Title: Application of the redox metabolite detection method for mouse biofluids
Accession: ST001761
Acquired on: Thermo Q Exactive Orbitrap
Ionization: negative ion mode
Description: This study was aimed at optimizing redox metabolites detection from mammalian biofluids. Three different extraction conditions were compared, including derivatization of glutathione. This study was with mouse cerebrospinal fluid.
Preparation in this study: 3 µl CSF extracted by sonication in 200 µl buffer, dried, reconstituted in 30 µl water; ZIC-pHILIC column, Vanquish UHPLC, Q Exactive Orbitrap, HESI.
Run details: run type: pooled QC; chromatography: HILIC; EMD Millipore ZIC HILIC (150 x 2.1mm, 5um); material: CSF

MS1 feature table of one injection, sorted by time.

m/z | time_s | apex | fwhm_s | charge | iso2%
358.881 | 1152 | 2.0e4 | 9 | - | -
166.066 | 1152 | 2.0e4 | 8 | - | -
291.895 | 1153 | 1.1e5 | 16 | - | -
266.929 | 1153 | 8.7e4 | 75 | - | -
306.922 | 1153 | 8.6e4 | 32 | - | -
303.903 | 1153 | 4.3e4 | 7 | - | -
336.889 | 1153 | 4.2e4 | 14 | - | -
408.857 | 1153 | 3.5e4 | 17 | - | -
391.867 | 1153 | 3.5e4 | 12 | - | -
375.869 | 1153 | 3.0e4 | 3 | - | -
371.871 | 1153 | 2.8e4 | 6 | - | -
340.909 | 1153 | 2.8e4 | 17 | - | -
156.908 | 1153 | 2.8e4 | 21 | - | -
331.894 | 1153 | 2.2e4 | 5 | - | -
97.030 | 1153 | 1.9e4 | 6 | - | -
628.773 | 1153 | 1.9e4 | 5 | - | -
311.891 | 1154 | 6.7e4 | 26 | - | -
344.878 | 1155 | 1.2e5 | 16 | - | -
411.863 | 1155 | 2.8e4 | 9 | - | -
461.840 | 1155 | 2.3e4 | 11 | - | -
376.882 | 1155 | 2.2e4 | 6 | - | -
462.849 | 1155 | 2.2e4 | 18 | - | -
477.835 | 1155 | 2.1e4 | 6 | - | -
125.024 | 1155 | 2.0e4 | 72 | - | -
558.803 | 1155 | 2.0e4 | 5 | - | -
647.774 | 1155 | 1.8e4 | 12 | - | -
306.985 | 1156 | 1.0e5 | 3 | - | -
257.981 | 1156 | 4.4e4 | 3 | - | -
416.947 | 1156 | 3.4e4 | 3 | - | -
456.856 | 1156 | 3.3e4 | 3 | - | -
370.889 | 1156 | 2.5e4 | 13 | - | -
351.890 | 1156 | 1.9e4 | 6 | - | -
530.816 | 1156 | 1.8e4 | 7 | - | -
364.874 | 1158 | 1.1e5 | 18 | - | -
397.860 | 1158 | 8.3e4 | 29 | - | -
372.894 | 1158 | 7.2e4 | 24 | - | -
450.842 | 1158 | 6.2e4 | 24 | - | -
503.824 | 1158 | 5.8e4 | 11 | - | -
556.807 | 1158 | 5.7e4 | 15 | - | -
523.820 | 1158 | 5.0e4 | 16 | - | -
